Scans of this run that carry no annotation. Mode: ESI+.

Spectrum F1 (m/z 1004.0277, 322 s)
* ion 82.9423: 187
* ion 230.1019: 267
* ion 233.0689: 201
* ion 286.1360: 209
* ion 341.1227: 150
* ion 359.1461: 209
* ion 397.2557: 172
* ion 421.1599: 143
* ion 439.1692: 165
* ion 453.1755: 135
* ion 474.1027: 304
* ion 490.1606: 227
* ion 521.1735: 154
* ion 522.5845: 154
* ion 934.5319: 139
* ion 943.9899: 999
* ion 944.9850: 176
* ion 945.0260: 161

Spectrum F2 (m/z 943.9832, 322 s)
* ion 217.0778: 64
* ion 237.1329: 136
* ion 457.0670: 68
* ion 520.6956: 48
* ion 549.2219: 101
* ion 569.1446: 79
* ion 647.0720: 20
* ion 789.9975: 74
* ion 799.0040: 46
* ion 826.2191: 48
* ion 857.1794: 44
* ion 868.0683: 50
* ion 881.8642: 99
* ion 901.9742: 31
* ion 902.0238: 42
* ion 943.9907: 999

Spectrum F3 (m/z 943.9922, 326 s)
* ion 126.9377: 133
* ion 158.9641: 169
* ion 294.8169: 126
* ion 391.4619: 44
* ion 407.7861: 102
* ion 522.3120: 116
* ion 610.3033: 31
* ion 626.7473: 53
* ion 630.9327: 58
* ion 633.1152: 126
* ion 687.9930: 68
* ion 756.9778: 48
* ion 943.9920: 999

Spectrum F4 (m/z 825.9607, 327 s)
* ion 247.8929: 123
* ion 256.9718: 106
* ion 263.9031: 158
* ion 275.9004: 115
* ion 277.1047: 131
* ion 321.9323: 139
* ion 339.9424: 115
* ion 358.8997: 101
* ion 418.9746: 106
* ion 437.1790: 123
* ion 490.8182: 128
* ion 524.9382: 169
* ion 532.7009: 101
* ion 805.9156: 150
* ion 806.2747: 120
* ion 822.0168: 117
* ion 823.0917: 183
* ion 825.9625: 999

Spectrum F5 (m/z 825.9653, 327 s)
* ion 263.8991: 59
* ion 265.9211: 63
* ion 286.1324: 53
* ion 315.8995: 68
* ion 447.9118: 49
* ion 449.9194: 99
* ion 462.9778: 68
* ion 545.9592: 59
* ion 561.9333: 58
* ion 563.8794: 71
* ion 599.5801: 58
* ion 693.9818: 73
* ion 742.6614: 54
* ion 765.6755: 51
* ion 800.8570: 56
* ion 805.0927: 83
* ion 822.0386: 63
* ion 825.9734: 999

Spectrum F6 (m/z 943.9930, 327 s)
* ion 107.9602: 145
* ion 231.0586: 174
* ion 240.9941: 99
* ion 324.7990: 88
* ion 385.0446: 49
* ion 515.2599: 119
* ion 529.0516: 70
* ion 561.5840: 67
* ion 710.3623: 34
* ion 802.0806: 93
* ion 880.9694: 127
* ion 943.9872: 999

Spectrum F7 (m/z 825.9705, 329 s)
* ion 223.9210: 173
* ion 265.9002: 143
* ion 272.9208: 212
* ion 357.1304: 112
* ion 357.9183: 130
* ion 375.9224: 173
* ion 377.3208: 122
* ion 438.1513: 130
* ion 448.9122: 133
* ion 469.9039: 138
* ion 474.1634: 117
* ion 556.7681: 125
* ion 579.9085: 133
* ion 586.9317: 115
* ion 693.9500: 145
* ion 695.9505: 155
* ion 799.9479: 117
* ion 825.9684: 999

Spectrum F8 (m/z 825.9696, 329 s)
* ion 115.8832: 87
* ion 211.9446: 120
* ion 238.9539: 116
* ion 249.1104: 105
* ion 250.8940: 92
* ion 263.8745: 90
* ion 275.9100: 116
* ion 319.2006: 125
* ion 330.8917: 87
* ion 386.9426: 96
* ion 581.9407: 286
* ion 582.9303: 101
* ion 583.9230: 122
* ion 693.9125: 111
* ion 695.9268: 111
* ion 711.9998: 98
* ion 713.9504: 144
* ion 825.9625: 999

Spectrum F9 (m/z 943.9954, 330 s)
* ion 200.9033: 71
* ion 254.9875: 118
* ion 273.1131: 35
* ion 425.1325: 78
* ion 425.3731: 99
* ion 483.3427: 71
* ion 600.0281: 41
* ion 601.2966: 90
* ion 748.2464: 67
* ion 753.0568: 35
* ion 768.9980: 62
* ion 819.0356: 49
* ion 883.0301: 32
* ion 888.8641: 39
* ion 908.5317: 54
* ion 943.9895: 999

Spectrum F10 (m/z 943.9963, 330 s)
* ion 174.8730: 74
* ion 254.1799: 121
* ion 284.1682: 111
* ion 355.1838: 99
* ion 470.8638: 52
* ion 527.9160: 52
* ion 763.8256: 42
* ion 817.9315: 114
* ion 885.4923: 84
* ion 886.9646: 114
* ion 901.0524: 84
* ion 924.9252: 52
* ion 926.7823: 72
* ion 943.9949: 999

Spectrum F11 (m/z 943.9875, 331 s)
* ion 122.9311: 137
* ion 298.0993: 118
* ion 388.9021: 71
* ion 524.1064: 56
* ion 535.0845: 101
* ion 547.0400: 58
* ion 584.0912: 81
* ion 592.8127: 88
* ion 794.0339: 64
* ion 848.2360: 62
* ion 943.9949: 999

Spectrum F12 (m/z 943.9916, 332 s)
* ion 296.8227: 78
* ion 444.6869: 97
* ion 500.1057: 114
* ion 686.6032: 78
* ion 765.2999: 78
* ion 787.9520: 78
* ion 876.9676: 97
* ion 884.2870: 103
* ion 905.8960: 27
* ion 939.8304: 67
* ion 943.9882: 999

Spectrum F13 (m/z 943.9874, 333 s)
* ion 176.0573: 136
* ion 178.8670: 128
* ion 207.0313: 131
* ion 323.2563: 117
* ion 471.1395: 175
* ion 531.1158: 61
* ion 606.8798: 100
* ion 686.8562: 75
* ion 721.0222: 153
* ion 743.2468: 95
* ion 756.8445: 134
* ion 807.0319: 109
* ion 881.8478: 50
* ion 896.0961: 111
* ion 906.0073: 106
* ion 911.2805: 209
* ion 922.9942: 75
* ion 943.9974: 999

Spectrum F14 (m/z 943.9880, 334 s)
* ion 189.0914: 121
* ion 258.9890: 96
* ion 277.9697: 74
* ion 290.9642: 96
* ion 327.2246: 78
* ion 678.0811: 64
* ion 748.8561: 27
* ion 760.3384: 109
* ion 808.9294: 59
* ion 850.3729: 43
* ion 864.0032: 78
* ion 888.4133: 92
* ion 902.0209: 57
* ion 902.3766: 39
* ion 943.9941: 999

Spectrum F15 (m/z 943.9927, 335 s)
* ion 299.2596: 129
* ion 381.9311: 106
* ion 388.9974: 86
* ion 474.8989: 86
* ion 493.9437: 40
* ion 692.7354: 80
* ion 715.0206: 93
* ion 760.1151: 66
* ion 789.0497: 126
* ion 832.0116: 71
* ion 840.7994: 129
* ion 843.0493: 93
* ion 927.4720: 80
* ion 943.9825: 999

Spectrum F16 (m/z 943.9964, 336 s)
* ion 111.0428: 79
* ion 239.2063: 122
* ion 275.0063: 105
* ion 296.1726: 125
* ion 316.2078: 99
* ion 317.1626: 52
* ion 537.1541: 58
* ion 652.6558: 77
* ion 697.6434: 45
* ion 714.8218: 71
* ion 740.9442: 62
* ion 760.1147: 170
* ion 761.3243: 45
* ion 836.2249: 43
* ion 876.5158: 65
* ion 883.9314: 49
* ion 885.9284: 65
* ion 943.9888: 999

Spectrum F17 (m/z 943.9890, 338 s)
* ion 381.0040: 53
* ion 399.1708: 79
* ion 490.4320: 70
* ion 583.1016: 82
* ion 585.0688: 70
* ion 654.1437: 76
* ion 685.8288: 141
* ion 785.3568: 101
* ion 855.8394: 62
* ion 919.3401: 93
* ion 943.9979: 999

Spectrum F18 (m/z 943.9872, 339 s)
* ion 240.1414: 92
* ion 271.0800: 45
* ion 358.9656: 44
* ion 417.0582: 55
* ion 489.3229: 155
* ion 493.2425: 42
* ion 504.0769: 25
* ion 540.9565: 87
* ion 545.9600: 39
* ion 565.1440: 59
* ion 637.3588: 47
* ion 671.3891: 34
* ion 679.0644: 56
* ion 679.1891: 22
* ion 820.0388: 56
* ion 943.9969: 999

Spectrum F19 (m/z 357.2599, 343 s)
* ion 243.7663: 184
* ion 293.0178: 676
* ion 297.2027: 707
* ion 299.1545: 646
* ion 310.9090: 676
* ion 353.1264: 999
* ion 355.2448: 553
* ion 355.2715: 938

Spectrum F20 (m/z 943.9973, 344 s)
* ion 136.0805: 107
* ion 164.9223: 67
* ion 344.1199: 81
* ion 363.0041: 67
* ion 370.1883: 107
* ion 492.9038: 45
* ion 643.1277: 55
* ion 755.6229: 59
* ion 757.0369: 25
* ion 782.0847: 42
* ion 807.0261: 47
* ion 814.9938: 47
* ion 887.8019: 57
* ion 932.0887: 47
* ion 941.6132: 32
* ion 944.0032: 999

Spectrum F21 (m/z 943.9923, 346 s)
* ion 164.9768: 88
* ion 231.1754: 33
* ion 412.8494: 22
* ion 456.1992: 53
* ion 470.2860: 122
* ion 471.9512: 83
* ion 557.2307: 42
* ion 584.7521: 59
* ion 676.7531: 65
* ion 777.9076: 70
* ion 881.0302: 98
* ion 882.8264: 94
* ion 884.0326: 66
* ion 904.0941: 44
* ion 941.3467: 59
* ion 943.9819: 999

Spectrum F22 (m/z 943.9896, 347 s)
* ion 225.1443: 52
* ion 342.8663: 62
* ion 555.2783: 25
* ion 585.4967: 47
* ion 668.1512: 103
* ion 738.0331: 50
* ion 940.5330: 116
* ion 943.9820: 999

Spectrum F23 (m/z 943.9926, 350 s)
* ion 325.0316: 72
* ion 372.7679: 74
* ion 453.1114: 119
* ion 458.8261: 86
* ion 580.5410: 56
* ion 641.0430: 63
* ion 780.8690: 52
* ion 790.3188: 61
* ion 847.8856: 45
* ion 850.9332: 49
* ion 861.0466: 63
* ion 922.1578: 36
* ion 941.7426: 40
* ion 943.9909: 999

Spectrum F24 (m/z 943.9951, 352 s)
* ion 166.9391: 48
* ion 226.1211: 51
* ion 247.0465: 104
* ion 322.8882: 36
* ion 344.9810: 65
* ion 363.1019: 71
* ion 390.0787: 42
* ion 409.1714: 44
* ion 524.5031: 54
* ion 595.4556: 26
* ion 770.3471: 35
* ion 783.8813: 29
* ion 861.0187: 57
* ion 891.7352: 35
* ion 900.1181: 38
* ion 943.9917: 999

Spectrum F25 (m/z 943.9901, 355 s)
* ion 192.9854: 126
* ion 200.0932: 131
* ion 234.8891: 169
* ion 456.7783: 126
* ion 494.7377: 53
* ion 496.3166: 134
* ion 514.7175: 161
* ion 545.3116: 140
* ion 621.0590: 99
* ion 643.6418: 50
* ion 733.3074: 120
* ion 742.8915: 155
* ion 825.9632: 44
* ion 882.7548: 53
* ion 900.9811: 91
* ion 907.7762: 67
* ion 943.9880: 999

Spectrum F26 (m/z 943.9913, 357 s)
* ion 283.1117: 112
* ion 303.1709: 134
* ion 371.0422: 104
* ion 443.3284: 63
* ion 459.7816: 76
* ion 525.1926: 128
* ion 559.0262: 93
* ion 596.0833: 71
* ion 634.7435: 71
* ion 713.3013: 82
* ion 856.5939: 131
* ion 914.3952: 112
* ion 943.9804: 999

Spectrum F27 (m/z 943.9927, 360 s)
* ion 233.1128: 134
* ion 297.1158: 98
* ion 318.2084: 91
* ion 579.5015: 146
* ion 679.9457: 55
* ion 691.3644: 50
* ion 696.9954: 154
* ion 771.9454: 101
* ion 888.3870: 103
* ion 891.0325: 78
* ion 943.9922: 999

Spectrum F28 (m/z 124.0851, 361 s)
* ion 123.1198: 200
* ion 124.0316: 130
* ion 124.0861: 999
* ion 124.2956: 43

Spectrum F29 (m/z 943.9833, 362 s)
* ion 224.8971: 39
* ion 239.8974: 94
* ion 254.9040: 125
* ion 257.1574: 160
* ion 451.2220: 147
* ion 505.0835: 107
* ion 567.4482: 96
* ion 595.0474: 112
* ion 788.9384: 59
* ion 817.2716: 55
* ion 835.8418: 37
* ion 837.0256: 131
* ion 871.0057: 50
* ion 880.8351: 53
* ion 887.0351: 61
* ion 895.7109: 75
* ion 941.1025: 171
* ion 943.9863: 999

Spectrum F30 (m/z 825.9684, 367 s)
* ion 228.9801: 98
* ion 245.8944: 135
* ion 299.9215: 150
* ion 367.9893: 89
* ion 417.1873: 80
* ion 449.9279: 103
* ion 469.9156: 80
* ion 472.2381: 87
* ion 474.1655: 130
* ion 577.9664: 78
* ion 579.9471: 135
* ion 581.9337: 274
* ion 583.9324: 171
* ion 601.9700: 105
* ion 651.0848: 110
* ion 693.9709: 98
* ion 782.3957: 116
* ion 825.9570: 999

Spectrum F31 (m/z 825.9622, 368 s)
* ion 223.1321: 283
* ion 245.8869: 303
* ion 254.9284: 263
* ion 299.9464: 178
* ion 306.0012: 162
* ion 308.8976: 170
* ion 337.8979: 218
* ion 347.9253: 320
* ion 399.1519: 194
* ion 439.1940: 150
* ion 543.9569: 186
* ion 581.9352: 291
* ion 582.9384: 174
* ion 739.0158: 154
* ion 763.7517: 170
* ion 789.2361: 174
* ion 822.0247: 178
* ion 825.9718: 999

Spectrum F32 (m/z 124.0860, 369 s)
* ion 123.0566: 114
* ion 123.0906: 142
* ion 124.0419: 275
* ion 124.0609: 133
* ion 124.0845: 999
* ion 124.1075: 44
* ion 124.1231: 58

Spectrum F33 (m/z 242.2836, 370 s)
* ion 158.9797: 59
* ion 242.2810: 999

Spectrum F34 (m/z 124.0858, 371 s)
* ion 113.9631: 142
* ion 124.0865: 999

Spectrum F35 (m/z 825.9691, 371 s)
* ion 86.0938: 129
* ion 176.0353: 101
* ion 207.1338: 119
* ion 217.9623: 89
* ion 229.1329: 110
* ion 237.9622: 124
* ion 245.8894: 89
* ion 247.8843: 87
* ion 291.0327: 129
* ion 359.1270: 103
* ion 467.9268: 117
* ion 469.9052: 171
* ion 471.9142: 87
* ion 477.2019: 103
* ion 506.8165: 91
* ion 606.8373: 108
* ion 658.1854: 119
* ion 825.9779: 999

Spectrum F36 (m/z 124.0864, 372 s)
* ion 105.9848: 280
* ion 124.0899: 999

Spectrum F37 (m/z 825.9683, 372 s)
* ion 199.1776: 119
* ion 219.0023: 162
* ion 237.0313: 139
* ion 244.8692: 142
* ion 245.8926: 159
* ion 247.8966: 155
* ion 263.8943: 146
* ion 315.8980: 136
* ion 456.2004: 106
* ion 502.1420: 152
* ion 543.9283: 112
* ion 581.9324: 222
* ion 629.1227: 109
* ion 693.9452: 195
* ion 696.9509: 146
* ion 770.7504: 142
* ion 820.4277: 146
* ion 825.9683: 999

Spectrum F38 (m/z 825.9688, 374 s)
* ion 169.9501: 233
* ion 174.9538: 218
* ion 268.8750: 190
* ion 274.0956: 288
* ion 337.8718: 194
* ion 339.9049: 163
* ion 342.9325: 202
* ion 400.8143: 190
* ion 437.1811: 167
* ion 459.9732: 159
* ion 469.9202: 291
* ion 494.2304: 183
* ion 559.9318: 241
* ion 693.9453: 210
* ion 770.0601: 167
* ion 782.1051: 148
* ion 824.4243: 171
* ion 825.9609: 999

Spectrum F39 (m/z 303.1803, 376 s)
* ion 123.1155: 195
* ion 177.1115: 188
* ion 238.9749: 45
* ion 239.0944: 113
* ion 245.0412: 225
* ion 245.0790: 128
* ion 261.1155: 184
* ion 286.1914: 139
* ion 301.0645: 229
* ion 301.1297: 150
* ion 303.1814: 999

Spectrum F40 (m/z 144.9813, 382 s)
* ion 84.9488: 35
* ion 97.9833: 135
* ion 121.9660: 353
* ion 144.9802: 999

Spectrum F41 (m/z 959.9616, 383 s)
* ion 209.1218: 129
* ion 275.0123: 114
* ion 285.1540: 196
* ion 298.8811: 153
* ion 321.9355: 196
* ion 363.9538: 172
* ion 474.1722: 129
* ion 479.2639: 172
* ion 531.0681: 141
* ion 561.1493: 129
* ion 635.0930: 125
* ion 740.4506: 71
* ion 790.8479: 86
* ion 825.9625: 168
* ion 914.9442: 98
* ion 957.9646: 102
* ion 958.0090: 266
* ion 959.9738: 999

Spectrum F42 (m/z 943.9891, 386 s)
* ion 106.9585: 226
* ion 192.0726: 69
* ion 251.1982: 175
* ion 408.7368: 157
* ion 437.1384: 131
* ion 562.8372: 124
* ion 585.6987: 55
* ion 611.2485: 160
* ion 660.8929: 135
* ion 723.0507: 98
* ion 740.4460: 219
* ion 864.9319: 73
* ion 903.0230: 66
* ion 930.6677: 69
* ion 942.4005: 58
* ion 943.9816: 999

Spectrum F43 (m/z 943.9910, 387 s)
* ion 129.1013: 103
* ion 194.9940: 96
* ion 246.9237: 47
* ion 303.8956: 81
* ion 347.1305: 71
* ion 388.9547: 73
* ion 408.2060: 63
* ion 579.7714: 25
* ion 847.0209: 68
* ion 864.2183: 44
* ion 882.9567: 61
* ion 899.1083: 27
* ion 901.8943: 76
* ion 920.0291: 64
* ion 926.0396: 59
* ion 940.3503: 49
* ion 941.4458: 47
* ion 943.9872: 999

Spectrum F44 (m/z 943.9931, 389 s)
* ion 258.1342: 102
* ion 269.0651: 79
* ion 275.1933: 91
* ion 282.9628: 136
* ion 346.9112: 122
* ion 435.1272: 91
* ion 471.2593: 122
* ion 498.2412: 139
* ion 643.0433: 79
* ion 651.1362: 93
* ion 665.0193: 93
* ion 849.3997: 76
* ion 869.3361: 48
* ion 883.3796: 110
* ion 939.6077: 96
* ion 943.9988: 999

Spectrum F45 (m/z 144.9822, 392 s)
* ion 121.9652: 710
* ion 144.9805: 999

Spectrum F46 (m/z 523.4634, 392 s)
* ion 95.0850: 225
* ion 123.1100: 181
* ion 207.2183: 181
* ion 321.9363: 147
* ion 356.9221: 133
* ion 371.7545: 37
* ion 377.1394: 164
* ion 437.9909: 157
* ion 466.3503: 123
* ion 466.9705: 147
* ion 477.1751: 112
* ion 521.1560: 51
* ion 523.4706: 999

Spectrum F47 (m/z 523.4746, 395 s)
* ion 97.1039: 225
* ion 178.0511: 133
* ion 205.0820: 136
* ion 229.0130: 111
* ion 242.2567: 159
* ion 395.9305: 140
* ion 484.9728: 41
* ion 523.4755: 999

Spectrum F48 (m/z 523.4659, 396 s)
* ion 480.9509: 660
* ion 481.9583: 322
* ion 508.9293: 999

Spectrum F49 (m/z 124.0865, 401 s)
* ion 114.9675: 99
* ion 124.0863: 999

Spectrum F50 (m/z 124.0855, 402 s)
* ion 123.0882: 100
* ion 124.0362: 161
* ion 124.0888: 999

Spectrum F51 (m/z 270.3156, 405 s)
* ion 217.1432: 999
* ion 254.1530: 596

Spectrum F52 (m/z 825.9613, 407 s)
* ion 133.1054: 126
* ion 192.9596: 190
* ion 223.1523: 211
* ion 238.9710: 129
* ion 245.8946: 187
* ion 307.9124: 181
* ion 327.2398: 120
* ion 358.8738: 190
* ion 471.1368: 199
* ion 472.9190: 120
* ion 509.2085: 224
* ion 537.0300: 141
* ion 581.9499: 110
* ion 583.9352: 141
* ion 693.9147: 196
* ion 693.9485: 165
* ion 694.1695: 165
* ion 825.9698: 999

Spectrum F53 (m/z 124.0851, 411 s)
* ion 123.0688: 151
* ion 124.0519: 134
* ion 124.0863: 999
* ion 124.3914: 38

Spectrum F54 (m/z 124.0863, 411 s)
* ion 108.0455: 77
* ion 124.0856: 999

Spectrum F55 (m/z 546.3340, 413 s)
* ion 115.9577: 76
* ion 164.9613: 103
* ion 263.0462: 512
* ion 309.8848: 49
* ion 319.1085: 288
* ion 320.1039: 111
* ion 375.1738: 853
* ion 376.1773: 95
* ion 431.2332: 382
* ion 432.2221: 113
* ion 487.2954: 999
* ion 488.2325: 66
* ion 488.3100: 300
* ion 489.2885: 103
* ion 523.1627: 51
* ion 524.4622: 72
* ion 528.3284: 60

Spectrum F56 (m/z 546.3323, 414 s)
* ion 196.0909: 65
* ion 263.0106: 50
* ion 263.0435: 233
* ion 264.0444: 60
* ion 319.1080: 229
* ion 375.1001: 52
* ion 375.1706: 502
* ion 376.1001: 60
* ion 376.1783: 93
* ion 401.0428: 51
* ion 431.2340: 212
* ion 432.2380: 99
* ion 433.2365: 70
* ion 487.2967: 999
* ion 488.1275: 54
* ion 488.2514: 64
* ion 488.2943: 162
* ion 489.2995: 76

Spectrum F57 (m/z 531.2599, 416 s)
* ion 192.2197: 37
* ion 264.0512: 176
* ion 278.9402: 113
* ion 302.8179: 150
* ion 337.2359: 116
* ion 375.1285: 116
* ion 375.1774: 71
* ion 432.2511: 97
* ion 475.0463: 134
* ion 487.2928: 408
* ion 488.3063: 176
* ion 515.2170: 97
* ion 529.2560: 89
* ion 531.2653: 999

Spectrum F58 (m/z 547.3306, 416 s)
* ion 201.0263: 106
* ion 263.0406: 108
* ion 319.1013: 201
* ion 375.1728: 448
* ion 376.1646: 87
* ion 376.2159: 94
* ion 382.9270: 85
* ion 431.2234: 195
* ion 432.2327: 96
* ion 477.3091: 73
* ion 477.6592: 120
* ion 487.2967: 999
* ion 488.2929: 157
* ion 489.2942: 69
* ion 493.9951: 61
* ion 509.2881: 323
* ion 510.2961: 81
* ion 545.1699: 92

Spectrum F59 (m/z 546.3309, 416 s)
* ion 263.0524: 467
* ion 319.1169: 522
* ion 320.1171: 251
* ion 338.2956: 166
* ion 350.9825: 291
* ion 375.1707: 999
* ion 376.1779: 316
* ion 393.1971: 226
* ion 413.1677: 341
* ion 431.2378: 356
* ion 486.9097: 271
* ion 486.9635: 211
* ion 487.2046: 186
* ion 487.3113: 989
* ion 488.2900: 171
* ion 489.2941: 271
* ion 509.2791: 130
* ion 526.1086: 261

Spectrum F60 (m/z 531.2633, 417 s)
* ion 175.0983: 229
* ion 265.1121: 88
* ion 487.3119: 101
* ion 531.2581: 999

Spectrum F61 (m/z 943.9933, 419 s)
* ion 424.7879: 170
* ion 487.1149: 104
* ion 663.2966: 154
* ion 739.4422: 66
* ion 859.3562: 239
* ion 880.2922: 131
* ion 939.2929: 66
* ion 944.0034: 999

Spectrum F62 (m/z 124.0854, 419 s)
* ion 123.9671: 110
* ion 124.0875: 999

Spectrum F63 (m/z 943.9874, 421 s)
* ion 195.1138: 151
* ion 237.0857: 148
* ion 242.0574: 130
* ion 260.8651: 51
* ion 316.8792: 103
* ion 372.1900: 109
* ion 393.0712: 109
* ion 470.1968: 100
* ion 497.9965: 48
* ion 500.0872: 193
* ion 594.4561: 145
* ion 734.4409: 81
* ion 740.4577: 66
* ion 845.5395: 91
* ion 869.3413: 187
* ion 909.3327: 87
* ion 943.9903: 999

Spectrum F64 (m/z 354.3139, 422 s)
* ion 181.0911: 387
* ion 226.9754: 166
* ion 272.1471: 157
* ion 313.1754: 279
* ion 313.2863: 274
* ion 314.2888: 289
* ion 331.2969: 940
* ion 332.2508: 83
* ion 332.2996: 999
* ion 333.1539: 64
* ion 335.1510: 88

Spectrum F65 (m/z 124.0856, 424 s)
* ion 107.0612: 105
* ion 124.0856: 999

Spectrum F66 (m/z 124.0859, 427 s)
* ion 102.9587: 77
* ion 124.0860: 999

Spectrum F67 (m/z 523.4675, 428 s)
* ion 83.0835: 66
* ion 95.0844: 188
* ion 111.1196: 93
* ion 123.1145: 61
* ion 151.1442: 100
* ion 177.9472: 37
* ion 208.2050: 90
* ion 343.8066: 30
* ion 365.1819: 50
* ion 378.8408: 63
* ion 390.2668: 53
* ion 398.4659: 86
* ion 464.7449: 50
* ion 484.9557: 50
* ion 520.2477: 65
* ion 521.2013: 71
* ion 521.2454: 75
* ion 523.4747: 999

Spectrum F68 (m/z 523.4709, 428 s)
* ion 95.0784: 83
* ion 95.0898: 73
* ion 113.1319: 109
* ion 192.9497: 82
* ion 202.0605: 79
* ion 207.2085: 65
* ion 225.2286: 80
* ion 268.1222: 76
* ion 356.9539: 37
* ion 396.2239: 52
* ion 463.2625: 55
* ion 505.3216: 54
* ion 521.2768: 56
* ion 523.4694: 999

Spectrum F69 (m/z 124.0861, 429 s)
* ion 123.0842: 91
* ion 124.0287: 110
* ion 124.0856: 999

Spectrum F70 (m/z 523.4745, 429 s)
* ion 85.0993: 71
* ion 95.0903: 96
* ion 97.0961: 18
* ion 151.1516: 101
* ion 184.0056: 64
* ion 190.8981: 55
* ion 220.1128: 45
* ion 317.2036: 63
* ion 398.1310: 14
* ion 414.3856: 89
* ion 433.9565: 67
* ion 454.8150: 37
* ion 484.9824: 24
* ion 485.4177: 42
* ion 521.3411: 59
* ion 523.4721: 999

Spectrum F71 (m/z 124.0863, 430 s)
* ion 90.9508: 112
* ion 98.0603: 75
* ion 124.0861: 999

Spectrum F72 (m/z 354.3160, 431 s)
* ion 113.0721: 601
* ion 310.2462: 310
* ion 313.2961: 601
* ion 319.0269: 504
* ion 331.2924: 941
* ion 332.2957: 999
* ion 349.3134: 485

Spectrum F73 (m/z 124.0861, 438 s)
* ion 123.0910: 190
* ion 123.9651: 95
* ion 124.0436: 179
* ion 124.0859: 999

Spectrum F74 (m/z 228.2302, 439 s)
* ion 95.0887: 38
* ion 97.0976: 134
* ion 121.0979: 121
* ion 125.0775: 136
* ion 228.2281: 999

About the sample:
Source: Staphylococcus aureus
Acquired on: maXis
Study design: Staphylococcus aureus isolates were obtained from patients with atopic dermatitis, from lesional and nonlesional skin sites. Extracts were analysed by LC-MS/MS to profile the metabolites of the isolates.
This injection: material: bacterial isolate extract; extract: ethyl acetate/methanol 50/50, SPE Oasis HLB; clinical group: atopic dermatitis
Dataset: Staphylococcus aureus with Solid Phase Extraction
